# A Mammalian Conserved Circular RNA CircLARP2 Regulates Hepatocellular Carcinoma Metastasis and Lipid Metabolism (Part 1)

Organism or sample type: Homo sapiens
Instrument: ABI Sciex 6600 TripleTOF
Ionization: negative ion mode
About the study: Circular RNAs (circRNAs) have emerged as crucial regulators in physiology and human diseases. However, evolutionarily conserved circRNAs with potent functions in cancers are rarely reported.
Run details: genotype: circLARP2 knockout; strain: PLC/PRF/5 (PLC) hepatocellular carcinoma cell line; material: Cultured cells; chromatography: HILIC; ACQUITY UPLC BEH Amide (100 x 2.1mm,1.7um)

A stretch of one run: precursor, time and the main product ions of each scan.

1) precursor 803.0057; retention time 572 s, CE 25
253.218 [1.00]
254.221 [0.11]
281.250 [0.91]
282.254 [0.10]
742.543 [0.33]
743.548 [0.14]

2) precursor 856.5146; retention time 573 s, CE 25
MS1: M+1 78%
281.249 [0.77]
283.241 [0.38]
301.899 [0.19]
304.238 [0.14]
305.242 [0.12]
327.234 [1.00]
478.294 [0.15]
687.160 [0.09]
788.528 [0.54]
796.581 [0.15]
798.167 [0.08]

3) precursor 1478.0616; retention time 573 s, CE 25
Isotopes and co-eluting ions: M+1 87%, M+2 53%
257.228 [0.17]
301.218 [1.00]
301.901 [0.07]
418.278 [0.06]
436.285 [0.16]
720.501 [0.56]

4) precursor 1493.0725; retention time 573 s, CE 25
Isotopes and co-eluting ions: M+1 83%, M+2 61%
78.958 [0.37]
116.089 [0.15]
152.995 [0.79]
253.216 [0.17]
255.234 [0.66]
281.250 [0.33]
283.265 [0.40]
327.237 [0.18]
391.227 [0.63]
419.258 [0.34]
673.486 [1.00]
674.488 [0.69]
760.512 [0.58]
761.516 [0.41]

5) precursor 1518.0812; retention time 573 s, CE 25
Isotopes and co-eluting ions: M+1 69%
78.958 [0.38]
152.995 [0.60]
253.220 [0.21]
255.234 [0.46]
281.250 [0.74]
283.265 [0.29]
301.954 [0.13]
391.227 [0.37]
409.237 [0.10]
417.242 [0.39]
419.260 [0.17]
435.253 [0.15]
437.264 [0.09]
468.931 [0.10]
673.485 [1.00]
699.503 [0.47]
760.518 [0.53]
786.537 [0.34]

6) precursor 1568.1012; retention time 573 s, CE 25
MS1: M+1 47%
78.958 [0.36]
152.996 [0.53]
253.220 [0.94]
254.222 [0.29]
255.234 [0.50]
281.249 [0.34]
283.267 [1.00]
327.233 [0.42]
328.238 [0.35]
419.259 [0.71]
673.486 [0.26]
716.529 [0.27]
717.530 [0.26]
718.526 [0.28]
723.505 [0.29]
749.513 [0.26]
774.547 [0.28]
775.551 [0.52]

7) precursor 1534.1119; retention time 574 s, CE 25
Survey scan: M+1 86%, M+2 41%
253.218 [1.00]
255.234 [0.25]
279.234 [0.09]
281.250 [0.39]
716.527 [0.45]
742.543 [0.48]

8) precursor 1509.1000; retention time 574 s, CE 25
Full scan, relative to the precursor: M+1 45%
253.218 [1.00]
254.222 [0.26]
255.234 [0.41]
256.237 [0.11]
281.250 [0.05]
716.528 [0.48]
717.531 [0.47]

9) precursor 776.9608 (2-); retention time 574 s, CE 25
253.218 [1.00]
254.221 [0.10]
255.234 [0.37]
256.237 [0.04]
480.312 [0.06]
716.527 [0.52]
717.530 [0.18]

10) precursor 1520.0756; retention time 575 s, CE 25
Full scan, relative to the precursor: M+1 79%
78.958 [0.15]
140.012 [0.08]
152.996 [0.11]
229.197 [0.08]
255.235 [0.11]
256.238 [0.05]
281.250 [0.93]
283.243 [0.41]
327.234 [1.00]
417.244 [0.08]
478.297 [0.13]
673.484 [0.07]
674.486 [0.07]
702.560 [0.06]
720.501 [0.06]
762.516 [0.05]
787.515 [0.06]
788.526 [0.87]

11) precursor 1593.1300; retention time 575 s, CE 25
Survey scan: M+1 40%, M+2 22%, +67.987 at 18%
253.218 [0.83]
254.222 [0.23]
255.234 [0.26]
279.234 [0.52]
280.238 [0.13]
281.250 [0.77]
282.253 [0.18]
283.240 [0.38]
284.247 [0.09]
327.234 [1.00]
328.236 [0.36]
464.317 [0.21]
465.318 [0.10]
742.545 [0.87]
743.543 [0.64]
774.546 [0.98]
775.549 [0.80]
861.554 [0.36]

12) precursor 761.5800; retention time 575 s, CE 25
78.958 [0.46]
152.996 [0.76]
253.219 [0.16]
254.222 [0.12]
255.234 [0.66]
256.237 [0.41]
281.250 [0.24]
282.253 [0.20]
283.266 [0.43]
284.269 [0.32]
391.227 [0.35]
392.231 [0.34]
409.237 [0.14]
419.259 [0.23]
420.262 [0.25]
438.273 [0.11]
674.487 [1.00]
701.562 [0.57]

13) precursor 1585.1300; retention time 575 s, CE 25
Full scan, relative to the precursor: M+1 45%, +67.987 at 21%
253.218 [1.00]
255.234 [0.57]
281.250 [0.43]
301.882 [0.22]
303.235 [0.89]
304.238 [0.35]
360.732 [0.11]
716.527 [0.37]
717.528 [0.44]
767.554 [0.18]
792.566 [0.56]
793.558 [0.50]
850.654 [0.12]
1269.269 [0.14]
1581.937 [0.14]

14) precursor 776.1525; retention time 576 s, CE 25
253.218 [1.00]
255.234 [0.36]
480.309 [0.04]
716.526 [0.31]

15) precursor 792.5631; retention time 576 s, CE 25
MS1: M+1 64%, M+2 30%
168.043 [0.05]
255.234 [0.09]
259.244 [0.07]
281.250 [0.50]
303.234 [1.00]
329.250 [0.14]
506.329 [0.06]
792.559 [0.17]

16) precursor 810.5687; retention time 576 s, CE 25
78.958 [0.21]
152.996 [0.48]
283.265 [1.00]
301.218 [0.05]
303.234 [0.36]
419.258 [0.55]
437.268 [0.24]
439.227 [0.08]
723.500 [0.43]
750.553 [0.08]

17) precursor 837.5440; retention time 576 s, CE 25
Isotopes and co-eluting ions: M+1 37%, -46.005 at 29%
78.958 [0.41]
152.995 [0.77]
153.999 [0.07]
283.266 [1.00]
284.270 [0.65]
327.234 [0.13]
328.238 [0.29]
329.247 [0.41]
330.253 [0.27]
419.259 [0.51]
420.262 [0.42]
437.269 [0.24]
438.272 [0.18]
465.243 [0.07]
466.246 [0.08]
750.519 [0.84]
777.557 [0.35]
837.551 [0.27]

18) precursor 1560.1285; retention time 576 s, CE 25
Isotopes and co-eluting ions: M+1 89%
168.043 [0.04]
253.218 [0.48]
255.234 [0.28]
279.234 [0.73]
281.249 [0.46]
742.543 [1.00]

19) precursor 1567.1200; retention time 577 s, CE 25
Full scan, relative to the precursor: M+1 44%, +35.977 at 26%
185.309 [0.07]
253.218 [1.00]
254.222 [0.16]
255.234 [0.31]
256.236 [0.08]
283.245 [0.18]
284.248 [0.10]
301.949 [0.13]
327.234 [0.59]
328.239 [0.22]
464.316 [0.13]
480.310 [0.08]
712.452 [0.08]
716.526 [0.41]
717.527 [0.38]
774.551 [0.47]
775.553 [0.53]
787.503 [0.06]

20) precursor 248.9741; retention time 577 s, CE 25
248.974 [1.00]

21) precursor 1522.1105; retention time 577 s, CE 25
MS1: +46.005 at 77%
75.834 [0.09]
76.527 [0.09]
112.985 [0.10]
241.218 [1.00]
253.218 [0.36]
255.234 [0.68]
269.252 [0.10]
279.234 [0.77]
281.248 [0.50]
327.235 [0.15]
447.899 [0.10]
480.310 [0.17]
506.833 [0.09]
704.525 [0.82]
742.542 [0.91]
764.533 [0.09]
789.532 [0.11]
1188.523 [0.09]

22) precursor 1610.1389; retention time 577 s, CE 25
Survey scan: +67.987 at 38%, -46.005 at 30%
122.345 [0.16]
132.913 [0.15]
253.218 [0.49]
255.234 [0.50]
279.234 [0.81]
281.249 [0.79]
292.627 [0.17]
301.889 [0.23]
301.966 [0.24]
303.234 [1.00]
329.250 [0.33]
385.352 [0.16]
400.458 [0.18]
742.539 [0.59]
792.566 [0.73]
818.579 [0.27]
872.004 [0.15]
1534.196 [0.19]

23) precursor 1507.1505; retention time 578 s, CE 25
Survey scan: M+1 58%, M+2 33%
168.043 [0.10]
279.235 [0.06]
689.563 [1.00]
742.544 [0.08]

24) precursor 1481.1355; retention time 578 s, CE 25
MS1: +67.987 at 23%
78.958 [0.05]
168.043 [0.08]
253.217 [0.09]
255.233 [0.05]
689.563 [1.00]
690.559 [0.06]
716.528 [0.07]

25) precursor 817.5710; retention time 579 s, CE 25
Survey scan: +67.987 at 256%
112.985 [1.00]
689.565 [0.05]

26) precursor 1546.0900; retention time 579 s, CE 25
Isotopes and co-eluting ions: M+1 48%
75.223 [0.11]
75.262 [0.11]
102.071 [0.12]
103.796 [0.13]
152.267 [0.11]
281.249 [1.00]
282.253 [0.22]
283.244 [0.28]
327.235 [0.94]
417.242 [0.13]
418.249 [0.13]
492.652 [0.14]
700.499 [0.19]
709.398 [0.13]
788.527 [0.69]
799.497 [0.15]

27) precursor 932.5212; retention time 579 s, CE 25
102.132 [0.06]
146.962 [0.28]
174.956 [1.00]
176.109 [0.07]
217.890 [0.06]
246.092 [0.07]
277.319 [0.07]
554.123 [0.07]
558.323 [0.08]
599.615 [0.06]

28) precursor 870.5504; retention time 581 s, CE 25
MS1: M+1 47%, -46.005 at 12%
112.985 [1.00]

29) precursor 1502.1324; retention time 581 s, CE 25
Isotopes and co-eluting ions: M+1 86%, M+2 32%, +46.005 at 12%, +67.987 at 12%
89.023 [0.09]
101.024 [0.09]
119.035 [0.07]
146.039 [0.05]
253.218 [0.36]
255.234 [0.34]
279.234 [0.79]
281.250 [0.31]
301.897 [0.05]
536.508 [0.17]
698.560 [0.42]
742.544 [1.00]
743.544 [0.05]
1244.811 [0.04]

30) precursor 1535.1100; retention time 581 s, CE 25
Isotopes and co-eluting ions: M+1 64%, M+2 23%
168.044 [0.10]
253.218 [1.00]
254.223 [0.16]
255.235 [0.55]
256.239 [0.13]
279.235 [0.59]
280.237 [0.23]
281.251 [0.23]
301.950 [0.20]
327.236 [0.13]
480.312 [0.10]
689.566 [0.23]
690.567 [0.48]
691.571 [0.19]
716.521 [0.40]
717.532 [0.39]
742.540 [0.42]
743.548 [0.41]

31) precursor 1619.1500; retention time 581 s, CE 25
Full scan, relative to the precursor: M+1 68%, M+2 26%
241.014 [0.25]
253.218 [0.26]
255.233 [0.37]
279.234 [1.00]
280.238 [0.28]
281.250 [0.56]
282.255 [0.13]
283.244 [0.31]
327.234 [0.91]
328.238 [0.28]
490.334 [0.22]
742.537 [0.51]
743.545 [0.60]
774.543 [0.16]
800.566 [0.64]
801.570 [0.76]
803.549 [0.11]
861.554 [0.83]

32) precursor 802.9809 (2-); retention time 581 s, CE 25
253.218 [0.47]
254.222 [0.04]
255.234 [0.40]
279.234 [1.00]
280.237 [0.10]
281.250 [0.45]
282.253 [0.05]
480.309 [0.07]
742.543 [0.86]
743.546 [0.31]

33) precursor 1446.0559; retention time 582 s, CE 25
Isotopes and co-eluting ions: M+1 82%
227.202 [0.09]
253.218 [1.00]
255.234 [0.34]
281.250 [0.15]
452.281 [0.05]
688.495 [0.44]

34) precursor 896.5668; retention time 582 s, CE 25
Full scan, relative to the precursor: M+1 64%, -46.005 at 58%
112.985 [1.00]
667.957 [0.04]

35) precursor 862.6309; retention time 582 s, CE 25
78.958 [0.21]
89.024 [0.37]
101.024 [0.28]
152.996 [0.36]
223.001 [0.22]
241.012 [1.00]
255.234 [0.30]
279.234 [0.45]
280.237 [0.34]
281.249 [0.29]
283.265 [0.28]
307.265 [0.32]
308.269 [0.32]
327.235 [0.52]
328.238 [0.71]
329.241 [0.32]
491.337 [0.20]
802.570 [0.71]

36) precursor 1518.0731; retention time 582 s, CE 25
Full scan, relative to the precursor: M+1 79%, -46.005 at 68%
78.958 [0.47]
106.393 [0.28]
110.638 [0.32]
115.094 [0.30]
132.325 [0.28]
152.995 [0.42]
195.064 [0.29]
253.218 [0.39]
255.236 [0.88]
279.234 [0.52]
281.251 [0.47]
283.265 [1.00]
301.981 [0.30]
391.227 [0.43]
417.239 [0.32]
673.488 [1.00]
760.521 [0.59]
1080.622 [0.30]

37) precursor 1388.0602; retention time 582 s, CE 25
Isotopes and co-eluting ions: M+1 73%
227.203 [0.06]
253.218 [1.00]
255.234 [0.32]
281.251 [0.13]
452.280 [0.05]
688.494 [0.49]

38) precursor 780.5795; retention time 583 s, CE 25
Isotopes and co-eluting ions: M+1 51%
241.217 [0.07]
255.233 [0.44]
269.250 [0.14]
271.229 [1.00]
279.234 [0.11]
281.251 [0.14]
303.233 [0.20]
419.215 [0.07]
428.260 [0.07]
466.333 [0.27]
525.288 [0.07]
720.557 [0.70]

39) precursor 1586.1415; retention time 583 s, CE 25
253.218 [0.18]
255.234 [0.17]
279.234 [1.00]
281.250 [0.49]
506.330 [0.04]
742.542 [0.44]
768.558 [0.51]

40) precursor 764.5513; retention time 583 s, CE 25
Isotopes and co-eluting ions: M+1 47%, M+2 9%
227.202 [0.11]
241.218 [1.00]
255.234 [0.61]
269.250 [0.11]
281.250 [0.28]
303.234 [0.77]
329.249 [0.06]
478.297 [0.05]
480.311 [0.06]
704.527 [0.51]

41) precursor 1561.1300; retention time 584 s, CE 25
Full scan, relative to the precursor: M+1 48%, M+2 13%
143.699 [0.04]
253.218 [0.55]
254.221 [0.12]
255.234 [0.48]
256.237 [0.09]
279.234 [1.00]
280.238 [0.27]
281.250 [0.48]
282.253 [0.09]
304.374 [0.04]
480.313 [0.08]
716.524 [0.10]
717.533 [0.12]
742.541 [0.52]
743.547 [0.55]
768.568 [0.07]
769.565 [0.09]

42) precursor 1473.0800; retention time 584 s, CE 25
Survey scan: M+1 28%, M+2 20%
253.218 [1.00]
254.222 [0.22]
255.234 [0.30]
256.236 [0.07]
281.250 [0.12]
688.494 [0.28]
689.498 [0.24]

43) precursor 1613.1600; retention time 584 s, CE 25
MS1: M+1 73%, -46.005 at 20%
279.234 [1.00]
280.237 [0.25]
281.249 [0.54]
282.254 [0.12]
506.329 [0.04]
768.559 [0.45]
769.562 [0.49]

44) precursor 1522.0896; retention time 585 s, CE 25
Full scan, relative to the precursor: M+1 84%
253.219 [0.08]
255.234 [0.46]
259.243 [0.09]
303.234 [1.00]
452.282 [0.09]
738.512 [0.47]

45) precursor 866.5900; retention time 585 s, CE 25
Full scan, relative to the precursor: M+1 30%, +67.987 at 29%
82.004 [0.29]
144.009 [0.31]
224.071 [0.32]
264.212 [0.29]
269.250 [0.70]
270.253 [0.75]
277.961 [0.29]
327.233 [0.33]
328.238 [0.67]
329.246 [0.63]
439.254 [0.30]
629.440 [0.36]
806.566 [1.00]

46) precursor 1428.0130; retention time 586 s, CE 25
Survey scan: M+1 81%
140.012 [0.06]
253.218 [0.34]
255.234 [0.48]
259.244 [0.05]
303.234 [1.00]
452.281 [0.08]
688.495 [0.13]
738.513 [0.41]

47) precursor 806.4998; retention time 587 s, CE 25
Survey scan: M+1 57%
255.234 [0.52]
259.243 [0.04]
271.229 [0.08]
281.250 [0.16]
303.234 [1.00]
452.280 [0.08]
738.510 [0.34]
746.571 [0.15]

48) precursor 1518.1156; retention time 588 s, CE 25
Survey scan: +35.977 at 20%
92.319 [0.10]
99.141 [0.08]
180.974 [0.07]
193.356 [0.08]
227.202 [1.00]
255.235 [0.11]
262.917 [0.09]
279.234 [0.72]
281.250 [0.51]
301.898 [0.16]
334.750 [0.09]
366.347 [0.09]
661.724 [0.10]
674.516 [0.58]
768.557 [0.59]

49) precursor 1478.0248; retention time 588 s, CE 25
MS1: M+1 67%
78.958 [0.05]
210.109 [0.05]
253.219 [0.08]
255.233 [0.46]
259.244 [0.05]
281.251 [0.06]
300.361 [0.05]
301.877 [0.07]
303.234 [1.00]
452.275 [0.07]
457.522 [0.05]
738.510 [0.44]

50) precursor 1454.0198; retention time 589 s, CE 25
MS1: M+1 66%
227.203 [0.12]
241.217 [0.06]
253.218 [0.47]
255.234 [0.34]
259.244 [0.07]
281.249 [0.41]
303.234 [1.00]
329.251 [0.09]
478.296 [0.05]
674.512 [0.08]
704.526 [0.07]
714.511 [0.18]
738.507 [0.22]
764.529 [0.19]

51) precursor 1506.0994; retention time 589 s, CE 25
253.218 [1.00]
255.234 [0.06]
281.250 [0.62]
303.234 [0.14]
304.239 [0.07]
478.295 [0.05]
714.512 [0.40]

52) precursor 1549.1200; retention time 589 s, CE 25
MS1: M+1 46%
241.218 [0.25]
242.222 [0.10]
253.218 [0.34]
255.234 [0.32]
256.238 [0.12]
279.233 [0.34]
281.250 [0.82]
282.254 [0.21]
301.954 [0.15]
303.234 [1.00]
304.238 [0.27]
329.250 [0.27]
704.527 [0.12]
705.531 [0.13]
764.530 [0.36]
765.528 [0.41]
768.558 [0.19]
769.553 [0.15]

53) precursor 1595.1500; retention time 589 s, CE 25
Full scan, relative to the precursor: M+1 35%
88.523 [0.21]
112.985 [0.37]
138.765 [0.21]
152.998 [0.20]
204.190 [0.21]
217.894 [0.23]
253.218 [0.37]
255.235 [0.64]
279.234 [0.88]
280.240 [0.26]
281.251 [0.40]
283.243 [0.29]
327.234 [1.00]
328.238 [0.38]
742.544 [0.71]
743.551 [0.65]
776.564 [0.70]
777.564 [0.72]

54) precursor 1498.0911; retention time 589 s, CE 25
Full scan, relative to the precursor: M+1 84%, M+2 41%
253.218 [1.00]
255.234 [0.11]
256.236 [0.06]
281.249 [0.58]
301.906 [0.04]
303.233 [0.24]
304.238 [0.14]
478.296 [0.05]
714.511 [0.47]
739.513 [0.06]

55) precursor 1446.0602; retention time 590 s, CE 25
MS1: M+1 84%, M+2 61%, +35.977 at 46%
253.218 [1.00]
255.233 [0.16]
263.209 [0.05]
281.249 [0.43]
471.536 [0.04]
688.495 [0.19]
714.510 [0.24]
922.607 [0.06]

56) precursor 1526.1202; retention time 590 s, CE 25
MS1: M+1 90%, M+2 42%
81.203 [0.18]
92.884 [0.13]
94.993 [0.18]
178.484 [0.13]
227.202 [1.00]
255.235 [0.27]
281.251 [0.21]
303.235 [0.52]
327.234 [0.44]
402.012 [0.15]
674.516 [0.92]
776.573 [0.71]
778.103 [0.17]

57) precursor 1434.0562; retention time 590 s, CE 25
253.218 [1.00]
255.234 [0.06]
281.250 [0.61]
281.282 [0.06]
688.500 [0.06]
714.510 [0.37]
715.517 [0.05]

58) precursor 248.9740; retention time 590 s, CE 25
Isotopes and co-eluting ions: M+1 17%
248.974 [1.00]

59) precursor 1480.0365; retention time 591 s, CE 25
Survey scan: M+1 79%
140.011 [0.06]
196.038 [0.04]
227.203 [0.06]
253.218 [1.00]
255.233 [0.15]
259.243 [0.05]
281.250 [0.71]
303.234 [0.80]
329.250 [0.09]
458.395 [0.04]
478.296 [0.08]
688.496 [0.14]
714.508 [0.24]
764.527 [0.42]

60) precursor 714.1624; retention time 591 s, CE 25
253.218 [1.00]
281.250 [0.63]

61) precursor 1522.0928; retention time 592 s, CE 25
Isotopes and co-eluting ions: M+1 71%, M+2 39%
241.217 [0.06]
253.218 [0.22]
255.234 [0.16]
259.245 [0.09]
279.234 [0.06]
281.250 [0.41]
301.903 [0.05]
303.234 [1.00]
329.251 [0.06]
478.296 [0.06]
704.528 [0.08]
738.510 [0.07]
742.549 [0.06]
764.526 [0.42]

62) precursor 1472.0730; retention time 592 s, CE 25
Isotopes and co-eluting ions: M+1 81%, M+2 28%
140.011 [0.05]
253.218 [1.00]
255.234 [0.07]
281.250 [0.54]
688.495 [0.10]
714.509 [0.41]
1190.462 [0.04]

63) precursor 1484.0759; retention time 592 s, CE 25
140.011 [0.04]
241.218 [0.11]
253.218 [0.05]
255.235 [0.11]
281.250 [0.43]
301.899 [0.07]
303.234 [1.00]
304.238 [0.07]
478.298 [0.05]
587.186 [0.04]
704.525 [0.12]
735.773 [0.05]
738.515 [0.05]
764.526 [0.47]
977.490 [0.04]

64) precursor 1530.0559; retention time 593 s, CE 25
140.011 [0.04]
259.244 [0.07]
281.250 [0.44]
303.234 [1.00]
329.250 [0.04]
478.296 [0.09]
764.525 [0.41]

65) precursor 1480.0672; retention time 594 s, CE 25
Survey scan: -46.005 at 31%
78.958 [0.04]
196.037 [0.05]
241.218 [0.05]
253.218 [0.47]
255.235 [0.06]
259.244 [0.06]
281.214 [0.04]
281.249 [0.68]
303.234 [1.00]
478.296 [0.09]
714.509 [0.17]
764.526 [0.49]

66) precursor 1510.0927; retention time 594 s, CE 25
241.217 [0.07]
255.234 [0.04]
259.244 [0.08]
281.249 [0.45]
303.234 [1.00]
329.249 [0.05]
478.297 [0.07]
704.530 [0.04]
730.545 [0.04]
764.528 [0.47]

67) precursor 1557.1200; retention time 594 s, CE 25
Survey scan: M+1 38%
78.958 [0.07]
241.218 [0.07]
281.250 [0.52]
282.252 [0.14]
303.234 [1.00]
304.238 [0.28]
329.250 [0.24]
330.254 [0.12]
335.270 [0.06]
555.076 [0.06]
730.537 [0.10]
731.546 [0.07]
751.552 [0.10]
764.530 [0.17]
765.531 [0.16]
791.547 [0.07]
804.082 [0.06]
994.017 [0.06]

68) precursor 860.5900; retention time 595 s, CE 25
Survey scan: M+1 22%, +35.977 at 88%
78.016 [0.05]
79.025 [0.05]
112.985 [0.23]
152.996 [0.08]
183.216 [0.07]
227.161 [0.06]
241.013 [0.09]
279.235 [0.16]
283.241 [0.34]
327.235 [1.00]
490.332 [0.27]
658.714 [0.08]
800.568 [0.46]

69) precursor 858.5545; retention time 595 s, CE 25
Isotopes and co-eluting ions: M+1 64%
112.985 [1.00]
281.250 [0.11]
329.249 [0.14]
790.542 [0.05]

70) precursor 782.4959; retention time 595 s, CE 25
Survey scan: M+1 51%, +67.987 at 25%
253.218 [1.00]
255.233 [0.12]
267.234 [0.08]
279.235 [0.28]
281.249 [0.69]
364.931 [0.05]
547.484 [0.06]
671.959 [0.06]
714.513 [0.43]

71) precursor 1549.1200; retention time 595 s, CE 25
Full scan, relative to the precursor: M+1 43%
241.217 [0.09]
253.217 [0.13]
255.233 [0.15]
256.239 [0.06]
259.245 [0.09]
267.235 [0.10]
279.233 [0.12]
281.250 [0.71]
282.253 [0.16]
303.234 [1.00]
304.239 [0.26]
478.298 [0.07]
730.544 [0.13]
731.545 [0.12]
742.541 [0.14]
743.547 [0.15]
764.523 [0.23]
765.533 [0.32]

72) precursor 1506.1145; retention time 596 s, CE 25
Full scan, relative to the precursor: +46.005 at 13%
185.516 [0.05]
227.201 [0.06]
241.218 [0.17]
253.218 [1.00]
255.233 [0.25]
267.234 [0.40]
281.250 [0.38]
283.243 [0.06]
303.233 [0.08]
327.235 [0.15]
328.238 [0.08]
329.250 [0.12]
700.532 [0.53]
730.543 [0.62]
746.515 [0.05]
747.520 [0.07]
760.542 [0.07]
790.547 [0.08]

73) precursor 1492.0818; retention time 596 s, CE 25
229.197 [0.07]
283.244 [0.46]
327.234 [1.00]
418.275 [0.07]
436.284 [0.30]
746.517 [0.85]
747.520 [0.05]

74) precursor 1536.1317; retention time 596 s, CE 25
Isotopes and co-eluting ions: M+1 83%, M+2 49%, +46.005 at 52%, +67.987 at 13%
241.218 [0.33]
253.218 [0.08]
255.234 [0.37]
267.234 [0.62]
281.250 [0.56]
303.234 [0.05]
329.250 [0.16]
730.544 [1.00]
790.548 [0.13]
